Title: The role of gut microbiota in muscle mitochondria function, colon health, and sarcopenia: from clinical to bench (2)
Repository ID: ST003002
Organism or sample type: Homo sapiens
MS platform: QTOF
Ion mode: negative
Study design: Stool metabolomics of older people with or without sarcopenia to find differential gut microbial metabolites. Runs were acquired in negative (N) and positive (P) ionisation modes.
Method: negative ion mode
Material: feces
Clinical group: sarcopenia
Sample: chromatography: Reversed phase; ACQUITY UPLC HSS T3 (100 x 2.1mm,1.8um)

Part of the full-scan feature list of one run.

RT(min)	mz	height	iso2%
5.80	242.176	3.6e3	-
5.80	549.182	3.0e3	-
5.81	472.106	2.9e4	-
5.81	535.101	4.5e3	-
5.81	400.085	4.2e3	-
5.83	592.196	4.3e3	11
5.83	601.257	1.9e3	-
5.83	529.200	1.8e3	-
5.84	485.220	4.2e3	-
5.84	360.108	3.2e3	-
5.84	536.321	1.8e3	-
5.85	587.278	1.7e4	6
5.85	623.254	6.3e3	31
5.85	438.155	2.8e3	-
5.86	650.274	2.9e4	7
5.86	160.842	5.1e3	-
5.88	474.123	1.5e5	4
5.88	537.117	2.4e4	5
5.88	402.101	1.6e4	5
5.88	405.264	5.4e3	-
5.88	329.232	2.5e3	-
5.88	197.808	1.0e4	-
5.88	199.805	5.0e3	-
5.88	496.103	2.9e3	-
5.88	572.089	2.3e3	-
5.89	162.839	5.0e3	-
5.92	255.821	3.7e3	-
5.93	219.845	4.7e3	-
5.94	209.949	3.0e3	-
5.94	221.843	2.8e3	-
5.98	257.819	3.6e3	-
5.98	301.201	5.6e3	-
5.99	402.101	2.5e4	5
5.99	465.097	2.3e4	4
5.99	516.093	1.9e3	-
6.01	464.301	3.1e3	-
6.04	185.118	2.1e3	-
6.05	229.144	2.0e4	-
6.05	518.123	6.7e3	5
6.05	455.127	3.2e3	-
6.06	187.134	5.4e3	-
6.07	522.233	3.4e3	-
6.08	459.238	1.2e4	4
6.10	516.132	1.9e3	-
6.12	195.811	9.4e3	-
6.12	474.123	2.0e5	4
6.12	402.101	2.9e4	4
6.12	537.118	2.8e4	6
6.12	496.103	3.6e3	9
6.12	572.089	2.7e3	16
6.12	634.962	2.4e3	94
6.12	949.249	2.3e3	22
6.16	472.107	2.8e3	-
6.17	161.036	2.3e4	-
6.17	407.279	6.1e3	-
6.22	515.227	4.5e4	3
6.22	578.222	3.1e4	3
6.22	551.202	3.7e3	-
6.22	987.472	2.5e3	21
6.22	676.068	2.1e3	92
6.22	467.209	2.0e3	-
6.25	253.144	2.1e3	-
6.26	971.473	3.2e3	23
6.27	562.222	1.0e5	4
6.27	499.226	4.5e4	4
6.27	61.989	1.6e4	-
6.27	535.203	1.1e4	32
6.31	441.240	2.2e3	31
6.32	405.264	1.1e4	4
6.32	469.226	2.9e4	-
6.38	79.958	4.8e3	-
6.39	585.262	2.7e3	-
6.42	471.243	4.9e5	4
6.42	493.223	3.8e3	8
6.42	556.217	2.3e3	-
6.42	965.470	2.1e3	20
6.42	943.488	2.0e3	24
6.42	367.158	1.4e4	5
6.44	1043.531	3.2e3	21
6.45	634.279	7.2e3	9
6.45	571.283	3.1e3	11
6.52	487.236	2.9e4	5
6.59	571.283	5.9e3	9
6.59	634.278	3.8e3	-
6.60	467.300	2.1e3	-
6.62	397.205	7.2e3	7
6.66	518.122	2.7e3	-
6.68	239.059	6.6e3	10
6.68	223.028	5.4e3	-
6.68	497.347	2.4e3	-
6.71	201.149	6.1e3	-
6.71	467.210	2.7e3	-
6.76	474.121	9.0e3	6
6.76	227.129	3.9e3	-
6.77	199.134	2.0e3	-
6.79	219.977	2.5e3	-
6.81	399.148	2.3e4	4
6.86	227.129	1.8e4	-
6.89	407.279	1.8e4	3
6.89	391.285	8.6e3	-
6.89	443.256	6.4e3	26
6.89	470.274	3.4e3	-
6.91	469.226	5.5e4	-
6.91	335.186	4.2e3	-
6.96	448.306	2.0e3	-
7.03	555.289	2.6e4	5
7.03	243.899	6.2e3	-
7.03	209.949	5.2e3	-
7.03	245.895	2.5e3	-
7.03	257.176	2.1e3	-
7.04	618.284	4.7e4	5
7.04	61.989	1.1e4	-
7.04	591.265	8.1e3	36
7.07	391.285	2.7e4	2
7.07	451.305	1.6e4	5
7.07	427.261	7.1e3	24
7.07	783.575	4.0e3	-
7.10	592.195	3.5e3	-
7.10	529.200	2.7e3	13
7.11	456.111	4.6e3	-
7.11	591.317	7.9e3	-
7.11	629.308	2.9e3	39
7.11	654.312	1.9e3	-
7.12	593.333	1.7e4	-
7.12	656.328	8.3e3	-
7.16	595.347	4.7e3	-
7.16	658.341	2.3e3	-
7.18	537.324	3.5e3	11
7.23	389.269	1.0e4	-
7.24	157.123	1.9e3	-
7.25	427.215	3.8e3	-
7.29	215.165	2.6e4	-
7.29	359.189	1.0e4	-
7.31	430.132	2.6e4	4
7.31	493.127	2.5e4	5
7.31	466.108	3.9e3	32
7.32	534.153	4.2e3	-
7.32	471.159	3.6e3	-
7.35	209.949	4.3e3	-
7.42	315.253	8.9e3	-
7.43	500.098	1.1e4	5
7.43	546.947	5.0e3	94
7.44	386.107	1.6e5	3
7.44	449.102	1.5e5	3
7.44	61.989	1.2e4	-
7.44	422.083	9.5e3	34
7.44	773.218	2.9e3	-
7.44	307.121	2.5e3	-
7.44	504.041	2.1e3	-
7.45	858.354	2.3e4	12
7.45	359.189	3.9e3	-
7.45	391.285	1.7e4	3
7.45	427.261	2.9e3	-
7.46	943.488	1.9e3	21
7.47	471.242	3.2e5	4
7.47	395.188	2.3e3	-
7.50	458.128	1.9e5	3
7.50	521.123	5.7e4	5
7.50	930.376	3.4e4	13
7.50	558.052	8.0e3	10
7.50	572.119	1.9e3	-
7.50	618.967	1.9e3	105
7.50	389.268	3.2e3	-
7.50	480.109	2.6e3	-
7.55	391.285	4.5e4	2
7.55	427.261	1.1e4	31
7.55	783.575	3.0e3	-
7.57	437.239	3.8e3	-
7.60	402.100	1.9e3	-
7.60	493.223	3.3e3	10
7.61	61.989	8.9e3	-
7.62	507.144	6.8e4	5
7.62	444.148	5.5e4	4
7.62	916.396	2.0e4	15
7.62	480.124	9.3e3	29
7.64	424.246	6.8e3	9
7.65	389.269	2.9e4	-
7.65	779.544	2.5e3	-
7.65	449.290	2.4e3	-
7.69	157.123	3.7e3	-
7.72	473.219	4.7e3	-
7.74	313.238	4.3e3	-
7.74	524.104	2.5e3	14
7.74	436.336	2.0e3	-
7.79	387.253	2.4e3	-
7.82	497.292	3.0e3	-
7.83	209.949	5.0e3	17
7.84	313.238	2.3e3	-
7.86	451.214	2.6e3	-
7.87	171.139	2.4e3	-
7.88	427.178	1.1e4	5
7.89	229.181	4.0e3	-
7.96	453.231	8.7e4	-
7.99	438.262	3.2e4	2
8.02	243.196	2.9e3	-
8.06	243.899	5.1e3	-
8.07	245.895	2.0e3	-
8.11	391.285	1.1e4	-
8.11	427.261	3.0e3	35
8.12	451.305	6.4e3	5
